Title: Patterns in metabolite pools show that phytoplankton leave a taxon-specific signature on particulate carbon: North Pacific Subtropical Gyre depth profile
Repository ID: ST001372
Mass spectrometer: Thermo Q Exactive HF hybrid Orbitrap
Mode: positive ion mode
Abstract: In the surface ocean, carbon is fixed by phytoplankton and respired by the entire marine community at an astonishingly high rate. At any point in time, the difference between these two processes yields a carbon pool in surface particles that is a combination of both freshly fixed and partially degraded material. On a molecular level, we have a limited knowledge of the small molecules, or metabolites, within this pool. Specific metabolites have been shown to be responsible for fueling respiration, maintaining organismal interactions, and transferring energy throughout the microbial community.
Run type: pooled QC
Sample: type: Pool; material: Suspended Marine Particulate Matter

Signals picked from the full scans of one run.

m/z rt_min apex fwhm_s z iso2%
371.132 5.17 7.4e4 3 1 -
318.182 5.17 6.5e4 3 1 -
505.227 5.17 5.9e4 3 - -
366.176 5.17 4.4e4 3 - -
500.271 5.17 2.5e4 3 - -
585.331 5.21 2.8e4 2 2 -
141.047 5.22 1.2e5 2 - -
195.123 5.22 9.5e4 3 - -
111.045 5.22 9.4e4 2 - -
130.087 5.22 8.7e4 2 - -
113.024 5.22 8.5e4 2 - -
99.045 5.22 6.8e4 2 - -
110.061 5.22 6.4e4 2 - -
96.045 5.22 5.0e4 2 - -
115.039 5.22 4.7e4 4 - -
137.065 5.22 2.3e4 4 - -
183.989 5.22 2.2e4 45 - -
441.174 5.25 2.7e4 10 - -
448.718 5.26 9.6e4 3 2 -
195.123 5.27 4.8e4 2 - -
276.985 5.27 4.0e4 3 - -
365.134 5.28 2.2e4 3 - -
127.039 5.30 2.2e5 2 - -
433.249 5.30 7.5e4 3 1 -
195.123 5.30 7.1e4 2 - -
184.133 5.30 3.5e4 3 - -
202.144 5.30 2.3e4 3 - -
401.181 5.30 9.0e4 9 1 -
464.250 5.30 8.9e4 10 1 -
598.308 5.30 3.6e4 9 1 -
591.266 5.30 2.3e4 12 - -
656.350 5.31 5.4e4 3 2 -
436.219 5.31 2.7e4 13 - -
494.261 5.32 5.3e4 9 1 -
480.281 5.32 4.1e4 9 - -
472.276 5.32 3.3e4 3 - -
150.085 5.33 9.4e4 4 - -
535.240 5.33 5.0e4 10 - -
217.105 5.34 5.6e4 5 - -
182.033 5.34 3.8e4 2 - -
211.097 5.34 2.7e4 3 - -
149.060 5.35 1.6e5 3 1 -
233.079 5.35 1.5e5 3 1 -
156.991 5.37 8.6e4 112 - -
214.115 5.37 2.4e4 34 - -
509.275 5.37 2.4e4 3 2 -
111.021 5.38 1.5e5 49 - -
112.967 5.38 6.2e4 425 - -
431.192 5.38 3.8e4 16 - -
404.228 5.38 3.5e4 4 - -
274.090 5.38 3.0e4 9 - -
341.160 5.38 2.7e4 4 - -
189.060 5.39 2.6e4 14 - -
216.096 5.39 5.9e4 14 - -
463.230 5.39 3.2e4 3 1 -
501.195 5.39 2.6e4 4 - -
195.123 5.40 6.0e4 7 - -
141.984 5.40 2.3e4 13 - -
151.092 5.41 1.2e5 4 1 -
139.112 5.41 3.7e4 9 - -
417.213 5.41 2.5e4 10 - -
99.014 5.41 2.3e4 7 - -
318.182 5.41 4.8e4 3 - -
373.234 5.42 2.4e4 2 - -
274.202 5.43 3.8e4 3 - -
281.175 5.44 2.8e4 3 - -
199.988 5.45 2.8e5 292 1 -
195.123 5.45 7.3e4 3 - -
816.381 5.45 4.5e4 2 2 -
146.060 5.45 3.7e4 4 - -
363.228 5.46 8.0e4 3 1 -
358.271 5.47 2.8e4 3 - -
136.022 5.48 1.0e5 19 - -
468.245 5.48 3.7e4 3 - -
473.200 5.49 5.3e4 4 1 -
599.839 5.49 3.2e4 2 2 -
195.123 5.50 6.0e4 3 - -
218.975 5.51 2.6e5 2 - -
262.050 5.51 2.3e5 2 - -
260.002 5.51 2.3e5 2 - -
182.033 5.51 1.8e5 2 - -
90.526 5.51 1.5e5 303 - -
143.049 5.51 1.3e5 2 - -
663.868 5.51 1.0e5 3 2 -
188.564 5.51 9.1e4 22 - -
181.072 5.51 8.6e4 2 - -
118.087 5.51 6.8e4 2 - -
406.244 5.51 5.9e4 2 - -
99.532 5.51 4.5e4 92 - -
343.176 5.51 3.4e4 3 - -
142.939 5.51 3.0e4 2 - -
378.239 5.51 2.7e4 3 - -
132.102 5.51 2.5e4 3 - -
245.936 5.51 2.4e4 2 - -
103.032 5.51 2.2e4 4 - -
552.303 5.53 1.3e5 9 1 -
489.234 5.53 8.5e4 9 1 -
529.227 5.53 3.0e4 9 1 -
400.241 5.54 4.7e4 4 3 -
524.271 5.54 3.8e4 9 - -
507.245 5.54 2.6e4 8 - -
540.303 5.56 8.9e4 7 1 -
477.234 5.56 5.2e4 11 1 -
472.770 5.59 5.4e4 5 2 -
339.159 5.59 5.3e4 3 - -
521.807 5.59 4.9e4 3 2 -
517.227 5.59 2.6e4 13 - -
216.095 5.60 4.6e4 22 - -
550.287 5.60 2.7e4 9 - -
435.261 5.60 2.7e4 3 - -
296.142 5.60 7.0e4 3 1 -
415.158 5.61 1.6e5 3 1 -
410.203 5.61 1.2e5 3 1 -
438.234 5.61 3.9e4 3 - -
358.271 5.61 3.3e4 3 - -
656.350 5.62 1.1e5 2 2 -
342.192 5.62 7.3e4 3 1 -
604.319 5.62 6.1e4 3 1 -
538.287 5.62 3.8e4 10 - -
609.274 5.62 3.7e4 3 1 -
393.176 5.62 2.5e4 3 - -
251.128 5.62 2.3e4 3 - -
274.180 5.63 2.3e4 3 - -
364.226 5.63 2.2e4 2 - -
243.088 5.64 8.3e4 2 1 -
249.095 5.64 5.2e4 3 - -
475.218 5.66 2.5e4 12 - -
612.324 5.66 4.6e4 8 1 -
498.402 5.66 3.9e4 3 - -
453.344 5.67 1.5e5 3 1 -
475.326 5.67 5.6e4 3 1 -
549.255 5.67 4.2e4 10 1 -
227.176 5.67 3.2e4 3 - -
619.261 5.67 2.5e4 20 - -
277.144 5.67 2.4e4 3 - -
338.218 5.68 3.1e4 3 - -
216.096 5.69 4.7e4 29 - -
415.158 5.70 1.3e5 3 1 -
410.203 5.70 1.2e5 3 1 -
438.234 5.70 3.1e4 3 - -
393.176 5.70 2.8e4 3 - -
636.324 5.71 2.6e4 9 1 -
156.991 5.72 7.9e4 11 - -
352.197 5.74 1.2e5 3 1 -
357.152 5.74 6.1e4 3 1 -
286.202 5.75 4.9e4 5 1 -
400.187 5.76 3.6e4 3 - -
683.806 5.76 3.9e4 3 2 -
473.200 5.76 2.3e4 5 - -
433.208 5.77 2.3e4 7 - -
332.705 5.78 3.6e4 3 2 -
591.266 5.78 3.0e4 20 1 -
358.271 5.79 3.3e4 3 - -
487.220 5.80 4.4e4 3 1 -
478.266 5.81 3.5e4 11 1 -
578.299 5.81 2.6e4 2 - -
156.991 5.81 7.8e4 6 - -
195.123 5.81 6.5e4 21 - -
352.166 5.81 3.9e4 3 - -
220.133 5.81 3.6e4 3 - -
415.197 5.81 3.2e4 10 - -
479.180 5.82 1.2e5 3 1 -
494.297 5.83 5.1e4 11 - -
431.228 5.83 3.2e4 11 1 -
240.150 5.83 2.5e4 3 - -
141.984 5.83 2.3e4 14 - -
189.055 5.84 6.8e4 5 1 -
588.267 5.85 2.2e4 3 - -
501.234 5.86 2.5e4 12 - -
183.989 5.86 2.4e4 10 - -
353.160 5.86 4.4e4 8 1 -
573.255 5.86 3.5e4 21 - -
207.143 5.86 3.4e4 3 - -
416.228 5.87 3.5e4 10 1 -
396.166 5.89 3.8e4 5 - -
292.202 5.89 3.7e4 2 - -
297.189 5.90 5.2e4 3 1 -
564.303 5.90 2.7e4 11 - -
195.123 5.91 6.3e4 2 - -
522.292 5.91 3.6e4 9 1 -
566.318 5.91 2.6e4 12 - -
494.261 5.91 2.5e4 9 - -
384.192 5.91 3.8e4 2 - -
492.281 5.91 3.5e4 10 - -
554.318 5.91 3.3e4 8 1 -
440.192 5.91 2.9e4 4 - -
429.213 5.91 2.3e4 9 - -
273.207 5.92 3.7e4 5 2 -
714.347 5.93 4.8e4 3 1 -
442.260 5.93 1.2e5 3 1 -
552.302 5.95 8.5e4 9 1 -
529.227 5.95 3.0e4 9 - -
362.254 5.95 2.7e4 3 - -
524.271 5.95 2.4e4 8 - -
489.234 5.95 4.9e4 9 - -
533.070 5.95 4.7e4 3 1 59
453.344 5.96 2.3e5 2 1 -
209.081 5.96 1.2e5 4 1 -
475.326 5.96 8.7e4 2 1 -
227.176 5.96 6.1e4 2 2 -
232.097 5.96 6.0e4 4 - -
498.402 5.96 4.4e4 2 - -
459.352 5.96 4.3e4 2 - -
531.073 5.96 4.1e4 3 - -
240.139 5.96 3.6e4 64 1 -
185.558 5.96 3.0e4 3 - -
305.139 5.96 2.7e4 4 - -
329.081 5.96 2.6e4 4 - -
350.197 5.97 8.2e4 3 1 -
322.165 5.97 3.8e4 3 - -
259.133 5.97 2.4e4 3 - -
259.108 5.97 2.3e4 3 - -
519.242 5.97 2.6e5 4 1 5
295.154 5.98 3.3e4 3 - -
358.223 5.98 2.8e4 3 - -
497.260 5.99 1.7e5 3 1 -
542.318 5.99 9.0e4 3 1 -
156.991 5.99 8.4e4 14 - -
538.287 6.00 2.8e4 9 - -
278.142 6.00 2.3e4 2 - -
220.133 6.01 5.2e4 3 - -
475.218 6.01 2.2e4 9 - -
277.107 6.03 2.6e4 2 - -
141.984 6.03 2.2e4 22 - -
352.166 6.03 3.9e4 2 - -
183.989 6.04 2.2e4 7 - -
547.276 6.05 2.8e4 10 1 -
610.345 6.06 5.7e4 9 1 -
571.237 6.06 2.6e4 13 1 -
330.169 6.06 2.5e4 2 - -
111.021 6.06 1.8e5 5 - -
631.259 6.06 2.9e4 8 1 -
608.329 6.08 3.6e4 9 1 -
654.334 6.08 3.1e4 10 - -
320.171 6.10 6.3e4 3 - -
325.126 6.10 4.9e4 3 - -
531.244 6.10 4.8e4 10 1 -
594.313 6.10 4.7e4 10 1 -
619.297 6.10 4.6e4 8 1 -
477.306 6.10 4.9e4 3 - -
682.366 6.10 3.8e4 8 - -
642.335 6.10 2.7e4 10 - -
549.255 6.10 2.4e4 10 - -
637.308 6.10 2.3e4 8 - -
545.260 6.10 2.2e4 10 - -
183.989 6.12 2.3e4 8 - -
668.350 6.13 2.8e4 9 - -
670.366 6.15 7.6e4 9 1 -
607.297 6.15 5.4e4 10 1 -
647.290 6.15 3.7e4 10 1 -
397.190 6.15 3.0e4 3 - -
605.282 6.15 2.9e4 12 1 -
111.021 6.16 1.6e5 3 - -
625.308 6.16 2.6e4 7 - -
477.808 6.16 2.6e4 2 - -
272.199 6.16 2.4e4 3 - -
288.217 6.17 5.1e4 3 - -
605.367 6.17 2.2e4 3 - -
127.039 6.18 2.8e5 2 - -
113.024 6.18 5.2e4 2 - -
110.061 6.18 4.2e4 2 - -
111.044 6.18 4.2e4 2 - -
141.047 6.21 8.4e4 2 - -
127.051 6.21 5.3e4 4 - -
216.096 6.21 3.7e4 9 - -
144.138 6.21 3.5e4 5 - -
392.192 6.21 2.3e4 3 - -
251.164 6.21 2.2e4 3 - -
156.991 6.22 8.4e4 14 - -
236.165 6.22 4.7e4 3 - -
397.148 6.22 3.8e4 3 - -
445.207 6.22 2.3e4 10 - -
508.276 6.22 4.5e4 11 1 -
591.264 6.22 2.3e4 3 - -
295.154 6.23 2.2e4 3 - -
392.255 6.24 2.3e4 3 - -
675.305 6.25 3.8e4 3 2 -
99.014 6.26 2.2e4 4 - -
566.429 6.28 2.7e5 2 1 7
167.994 6.28 1.7e5 3 1 10
588.411 6.28 8.6e4 2 1 -
283.718 6.29 2.7e5 2 2 -
572.437 6.29 6.1e4 2 1 -
611.487 6.29 5.2e4 2 1 -
183.989 6.29 1.4e5 3 1 10
162.068 6.30 3.3e4 3 - -
111.021 6.31 1.7e5 11 - -
195.123 6.31 6.5e4 24 - -
361.197 6.31 4.3e4 2 - -
360.191 6.31 3.4e4 2 - -
227.983 6.31 2.8e4 472 - -
561.292 6.32 4.9e4 9 - -
601.284 6.32 2.8e4 9 1 -
359.185 6.32 2.3e4 3 - -
216.095 6.33 4.1e4 9 - -
608.329 6.34 2.7e4 12 - -
201.150 6.35 5.6e4 66 - -
624.360 6.35 9.6e4 9 1 -
195.123 6.35 6.6e4 2 - -
596.329 6.35 2.7e4 9 1 -
261.218 6.35 2.2e4 2 - -
198.149 6.36 1.3e5 2 1 -
296.141 6.36 8.3e4 3 1 -
216.160 6.36 5.8e4 2 - -
216.096 6.36 5.0e4 13 - -
238.141 6.36 2.5e4 2 - -
170.154 6.36 2.3e4 3 - -
579.302 6.36 2.2e4 9 - -
218.157 6.38 4.9e4 72 - -
545.260 6.38 2.8e4 11 - -
330.685 6.38 2.3e4 2 - -
622.344 6.39 6.3e4 9 1 -
563.271 6.39 2.8e4 10 - -
110.061 6.39 1.6e5 2 - -
113.060 6.39 1.4e5 2 - -
141.047 6.39 1.2e5 2 - -
96.045 6.39 1.1e5 2 - -
113.024 6.39 1.0e5 2 - -
130.087 6.39 9.0e4 2 - -
102.055 6.39 7.1e4 2 - -
99.045 6.39 6.5e4 2 - -
112.076 6.39 5.8e4 2 - -
98.061 6.39 5.4e4 2 - -
124.040 6.39 5.1e4 2 - -
559.276 6.39 4.3e4 8 1 -
109.029 6.39 3.8e4 2 - -
125.060 6.39 3.6e4 2 - -
115.039 6.39 2.7e4 3 - -
128.071 6.39 2.5e4 2 - -
473.239 6.39 2.3e4 10 - -
150.085 6.39 2.3e4 2 - -
177.055 6.39 2.3e4 3 - -
142.086 6.39 2.2e4 2 - -
594.313 6.39 2.2e4 7 - -
536.308 6.40 5.1e4 10 1 -
364.197 6.40 2.8e4 2 - -
156.991 6.41 8.5e4 4 - -
652.355 6.43 2.5e4 8 - -
317.150 6.43 2.4e4 2 - -
111.985 6.45 4.3e4 377 - -
505.770 6.45 4.0e4 3 2 -
201.146 6.45 2.5e4 59 - -
623.008 6.46 2.4e4 3 - -
184.170 6.47 2.5e5 3 1 -
111.021 6.47 1.8e5 8 - -
625.005 6.47 2.5e4 3 - -
177.091 6.48 3.3e4 4 - -
520.220 6.48 3.1e4 3 - -
302.142 6.48 2.5e4 2 - -
203.122 6.48 2.2e4 4 - -
149.096 6.48 2.6e4 4 - -
143.040 6.49 1.4e5 301 - -
737.360 6.50 2.9e4 8 - -
153.128 6.50 2.3e4 4 - -
169.978 6.51 2.1e5 515 - -
156.991 6.51 8.3e4 3 - -
800.429 6.51 3.2e4 8 1 -
569.281 6.53 2.4e5 3 1 5
614.339 6.53 1.0e5 3 1 -
304.118 6.53 4.1e4 2 2 -
99.014 6.53 2.4e4 7 - -
183.989 6.54 4.1e4 11 - -
151.076 6.54 3.5e4 7 - -
216.096 6.54 4.3e4 9 - -
363.181 6.55 2.8e4 3 - -
156.991 6.57 8.8e4 5 - -
110.060 6.59 2.4e5 2 - -
141.047 6.59 2.1e5 2 1 -
113.024 6.59 1.6e5 2 - -
96.045 6.59 1.6e5 2 - -
113.060 6.59 1.5e5 2 - -
130.086 6.59 1.2e5 2 - -
123.056 6.59 9.5e4 2 - -
99.045 6.59 8.4e4 2 - -
112.076 6.59 8.4e4 2 - -
124.040 6.59 7.6e4 2 - -
102.055 6.59 6.9e4 2 - -
98.061 6.59 6.9e4 2 - -
109.029 6.59 4.9e4 3 - -
128.071 6.59 3.7e4 2 - -
125.060 6.59 2.8e4 2 - -
122.060 6.59 2.4e4 2 - -
143.070 6.59 2.2e4 2 - -
219.143 6.60 2.3e4 3 - -
141.984 6.61 2.6e4 36 - -
216.096 6.62 3.5e4 4 - -
343.212 6.66 6.0e4 3 - -
556.297 6.67 6.7e4 2 1 -
561.253 6.67 5.9e4 3 - -
193.123 6.68 9.4e4 3 1 -
175.112 6.68 5.9e4 3 - -
701.495 6.68 5.6e4 2 1 -
679.513 6.68 1.8e5 2 1 9
280.158 6.68 6.6e4 2 - -
724.571 6.68 4.5e4 2 1 -
685.521 6.68 3.9e4 3 1 -
359.233 6.69 4.1e4 2 2 -
209.202 6.69 3.8e4 53 - -
216.096 6.69 3.5e4 5 - -
91.030 6.69 3.1e4 47 - -
